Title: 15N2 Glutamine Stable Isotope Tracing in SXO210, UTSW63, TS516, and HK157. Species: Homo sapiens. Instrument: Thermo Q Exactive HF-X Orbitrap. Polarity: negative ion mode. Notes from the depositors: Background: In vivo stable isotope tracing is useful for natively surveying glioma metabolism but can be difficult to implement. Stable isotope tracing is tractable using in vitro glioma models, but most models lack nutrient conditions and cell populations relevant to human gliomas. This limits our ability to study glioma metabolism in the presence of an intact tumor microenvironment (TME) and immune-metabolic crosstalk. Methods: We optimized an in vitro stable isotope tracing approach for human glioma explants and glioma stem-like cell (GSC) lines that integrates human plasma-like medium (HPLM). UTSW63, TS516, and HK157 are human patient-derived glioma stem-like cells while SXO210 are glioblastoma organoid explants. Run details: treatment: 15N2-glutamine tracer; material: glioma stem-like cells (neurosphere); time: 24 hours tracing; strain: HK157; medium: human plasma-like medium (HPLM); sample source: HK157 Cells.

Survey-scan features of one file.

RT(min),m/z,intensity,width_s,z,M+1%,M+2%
7.00,450.922,4.1e4,27,-,-,-
7.00,155.947,3.8e4,35,-,-,-
7.02,116.972,3.9e5,20,-,-,-
7.02,99.006,3.2e5,171,-,-,-
7.02,105.019,5.4e4,6,-,-,-
7.02,424.886,3.6e4,15,-,-,-
7.04,203.023,3.3e4,13,-,-,-
7.06,159.965,3.6e4,27,-,-,-
7.08,185.994,6.3e5,263,-,-,-
7.08,384.989,3.9e4,15,-,-,-
7.08,254.884,3.8e4,30,-,-,-
7.10,102.056,4.2e5,8,-,-,-
7.10,228.018,1.4e5,12,-,-,-
7.10,418.891,3.5e4,19,-,-,-
7.10,182.020,3.5e4,58,-,-,-
7.12,232.979,1.2e5,55,-,-,-
7.12,234.999,7.3e4,5,-,-,-
7.12,210.954,5.5e4,5,-,-,-
7.12,174.977,5.0e4,5,-,-,-
7.12,336.945,4.0e4,22,-,-,-
7.12,340.924,3.4e4,20,-,-,-
7.14,100.985,3.9e4,29,-,-,-
7.16,230.032,1.5e5,34,-,-,-
7.16,385.115,4.0e4,15,-,-,-
7.16,135.921,3.8e4,37,-,-,-
7.18,127.999,3.5e4,38,-,-,-
7.18,110.025,3.5e4,19,-,-,-
7.20,94.980,6.5e5,18,-,-,-
7.20,78.959,5.8e5,6,-,-,-
7.20,382.062,1.1e5,9,-,-,-
7.20,281.052,7.5e4,8,-,-,-
7.20,480.039,6.4e4,8,-,-,-
7.20,496.013,4.5e4,9,-,-,-
7.20,464.065,3.7e4,7,-,-,-
7.20,176.983,3.5e4,15,-,-,-
7.22,278.077,6.2e5,7,1,9,-
7.22,294.051,1.9e5,7,-,-,-
7.22,398.036,1.4e5,9,-,-,-
7.22,270.007,1.4e5,8,-,-,-
7.22,415.138,1.2e5,7,-,-,-
7.22,360.080,1.2e5,8,-,-,-
7.22,274.051,1.2e5,7,-,-,-
7.22,152.002,7.3e4,7,-,-,-
7.22,376.054,7.3e4,8,-,-,-
7.22,414.010,6.8e4,7,-,-,-
7.22,336.036,6.6e4,8,-,-,-
7.22,316.033,6.1e4,8,-,-,-
7.22,300.059,5.9e4,9,-,-,-
7.22,431.112,5.4e4,6,-,-,-
7.22,389.966,5.2e4,9,-,-,-
7.22,132.030,4.3e4,9,-,-,-
7.22,352.010,4.0e4,9,-,-,-
7.22,471.969,3.9e4,7,-,-,-
7.22,375.989,3.7e4,9,-,-,-
7.22,297.026,3.6e4,7,-,-,-
7.22,163.061,3.4e4,12,-,-,-
7.22,440.021,3.3e4,5,-,-,-
7.23,254.033,4.4e5,8,1,9,31
7.23,369.121,1.8e5,7,-,-,-
7.23,373.992,1.1e5,8,-,-,-
7.23,169.030,1.1e5,22,-,-,-
7.23,376.137,8.7e4,8,-,-,-
7.23,105.019,7.6e4,6,-,-,-
7.23,244.067,7.3e4,8,-,-,-
7.23,285.045,6.9e4,8,-,-,-
7.23,168.985,6.7e4,13,-,-,-
7.23,272.004,5.3e4,9,-,-,-
7.23,455.995,3.7e4,9,-,-,-
7.25,358.018,7.6e4,10,-,-,-
7.25,196.078,4.6e4,10,-,-,-
7.25,240.996,3.7e4,6,-,-,-
7.25,349.947,3.4e4,7,-,-,-
7.27,121.944,1.2e5,29,-,-,-
7.27,168.994,4.9e4,35,-,-,-
7.27,149.045,4.0e4,21,-,-,-
7.27,114.980,3.5e4,49,-,-,-
7.27,294.877,3.5e4,41,-,-,-
7.27,205.026,3.5e4,70,-,-,-
7.27,137.986,3.4e4,19,-,-,-
7.29,72.993,6.2e5,17,-,-,-
7.29,242.051,4.4e5,39,-,-,-
7.29,143.035,1.1e5,43,-,-,-
7.29,105.019,9.1e4,16,-,-,-
7.29,119.011,5.9e4,22,-,-,-
7.29,296.006,3.8e4,12,-,-,-
7.29,198.975,3.4e4,26,-,-,-
7.31,71.014,2.1e5,26,-,-,-
7.31,118.969,1.9e5,34,-,-,-
7.31,320.913,6.9e4,34,-,-,-
7.31,336.888,4.5e4,41,-,-,-
7.31,240.908,4.4e4,10,-,-,-
7.33,116.972,6.4e5,24,-,-,-
7.33,113.024,4.9e5,37,-,-,-
7.33,161.045,9.8e4,31,-,-,-
7.33,238.910,9.4e4,30,-,-,-
7.33,115.015,9.0e4,54,-,-,-
7.33,205.052,4.2e4,45,-,-,-
7.33,212.874,3.9e4,17,-,-,-
7.33,196.900,3.9e4,13,-,-,-
7.35,179.056,5.6e5,25,-,-,-
